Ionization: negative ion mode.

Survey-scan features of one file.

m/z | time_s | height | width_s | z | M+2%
427.091 | 329 | 1.5e1 | 4 | - | -
577.151 | 329 | 1.3e1 | 4 | - | -
103.920 | 329 | 9.1e0 | 4 | - | -
145.937 | 329 | 8.8e0 | 6 | - | -
101.942 | 329 | 5.1e0 | 5 | - | -
771.235 | 329 | 5.1e0 | 5 | - | -
759.245 | 330 | 3.1e1 | 8 | - | -
125.874 | 330 | 9.1e0 | 7 | - | -
372.037 | 330 | 8.1e0 | 4 | - | -
123.901 | 330 | 5.1e0 | 6 | - | -
535.317 | 332 | 2.8e1 | 7 | - | -
162.987 | 332 | 1.0e1 | 5 | - | -
869.358 | 332 | 5.9e0 | 3 | - | -
102.953 | 333 | 1.8e1 | 4 | - | -
918.339 | 333 | 5.1e0 | 3 | - | -
757.238 | 333 | 3.2e1 | 4 | - | -
543.180 | 333 | 1.2e1 | 6 | - | -
145.929 | 333 | 1.0e1 | 7 | - | -
699.269 | 333 | 6.1e0 | 4 | - | -
115.924 | 334 | 1.3e1 | 7 | - | -
761.245 | 334 | 1.0e1 | 5 | - | -
178.978 | 334 | 9.8e0 | 4 | - | -
451.072 | 334 | 9.4e0 | 4 | - | -
101.938 | 334 | 5.1e0 | 3 | - | -
103.924 | 335 | 1.1e1 | 5 | - | -
491.094 | 335 | 5.5e0 | 2 | - | -
257.134 | 335 | 1.6e1 | 6 | - | -
707.143 | 335 | 4.1e0 | 6 | - | -
137.010 | 336 | 4.4e1 | 43 | - | -
757.232 | 336 | 2.9e1 | 4 | - | -
134.992 | 336 | 1.3e1 | 8 | - | -
173.874 | 336 | 9.8e0 | 4 | - | -
663.348 | 336 | 4.1e0 | 4 | - | -
183.017 | 337 | 1.4e1 | 4 | - | -
134.989 | 337 | 1.1e1 | 5 | - | -
114.934 | 337 | 6.1e0 | 5 | - | -
524.365 | 337 | 6.1e0 | 5 | - | -
931.223 | 337 | 3.0e0 | 5 | - | -
690.089 | 337 | 1.0e1 | 2 | - | -
490.096 | 338 | 1.2e1 | 3 | - | -
809.307 | 338 | 8.1e0 | 7 | - | -
523.350 | 338 | 3.6e1 | 3 | - | -
117.931 | 338 | 1.3e1 | 4 | - | -
867.339 | 338 | 5.1e0 | 4 | - | -
457.127 | 339 | 1.0e1 | 3 | - | -
486.086 | 339 | 3.0e1 | 4 | - | -
679.184 | 339 | 8.1e0 | 5 | - | -
127.873 | 339 | 7.4e0 | 4 | - | -
113.026 | 339 | 7.4e0 | 4 | - | -
102.951 | 340 | 2.7e1 | 9 | - | -
478.092 | 340 | 1.4e1 | 5 | - | -
183.020 | 340 | 1.4e1 | 3 | - | -
145.936 | 340 | 8.7e0 | 4 | - | -
162.902 | 340 | 6.9e0 | 4 | - | -
144.923 | 340 | 5.1e0 | 3 | - | -
387.169 | 340 | 4.1e1 | 6 | - | -
118.998 | 340 | 6.7e0 | 4 | - | -
103.918 | 341 | 8.1e0 | 3 | - | -
206.981 | 341 | 1.6e1 | 5 | - | -
162.982 | 341 | 1.0e1 | 3 | - | -
546.114 | 342 | 1.1e1 | 6 | - | -
112.993 | 342 | 7.1e0 | 4 | - | -
587.169 | 342 | 2.5e1 | 6 | - | -
102.949 | 343 | 2.6e1 | 6 | - | -
523.369 | 343 | 1.5e1 | 4 | - | -
183.022 | 343 | 1.1e1 | 3 | - | -
146.937 | 344 | 1.5e1 | 11 | - | -
224.066 | 344 | 1.3e1 | 4 | - | -
178.982 | 344 | 1.1e1 | 5 | - | -
208.040 | 344 | 7.1e0 | 3 | - | -
385.141 | 345 | 1.8e1 | 5 | - | -
462.095 | 345 | 1.3e1 | 4 | - | -
707.139 | 345 | 2.1e1 | 3 | - | -
103.924 | 345 | 8.4e0 | 5 | - | -
723.377 | 345 | 6.9e0 | 3 | - | -
561.319 | 345 | 6.1e0 | 5 | - | -
717.097 | 346 | 3.4e1 | 5 | - | -
690.095 | 346 | 3.1e1 | 5 | - | -
679.146 | 346 | 1.7e1 | 9 | - | -
698.100 | 346 | 1.1e1 | 4 | - | -
763.032 | 346 | 9.1e0 | 6 | - | -
841.012 | 346 | 5.1e0 | 4 | - | -
677.139 | 346 | 3.6e1 | 4 | - | -
726.076 | 346 | 2.2e1 | 4 | - | -
606.179 | 346 | 1.0e1 | 5 | - | -
589.172 | 346 | 7.1e0 | 5 | - | -
787.080 | 346 | 6.7e0 | 3 | - | -
777.080 | 346 | 5.1e0 | 5 | - | -
607.167 | 347 | 1.5e1 | 5 | - | -
701.104 | 347 | 7.1e0 | 5 | - | -
808.017 | 347 | 1.7e1 | 5 | - | -
777.309 | 347 | 1.3e1 | 4 | - | -
694.100 | 347 | 1.1e1 | 3 | - | -
731.048 | 348 | 8.1e0 | 9 | - | -
190.928 | 349 | 6.1e0 | 5 | - | -
492.098 | 349 | 5.1e0 | 4 | - | -
372.054 | 350 | 8.1e0 | 2 | - | -
206.976 | 351 | 1.6e1 | 6 | - | -
621.199 | 351 | 7.1e0 | 6 | - | -
123.900 | 351 | 5.1e0 | 4 | - | -
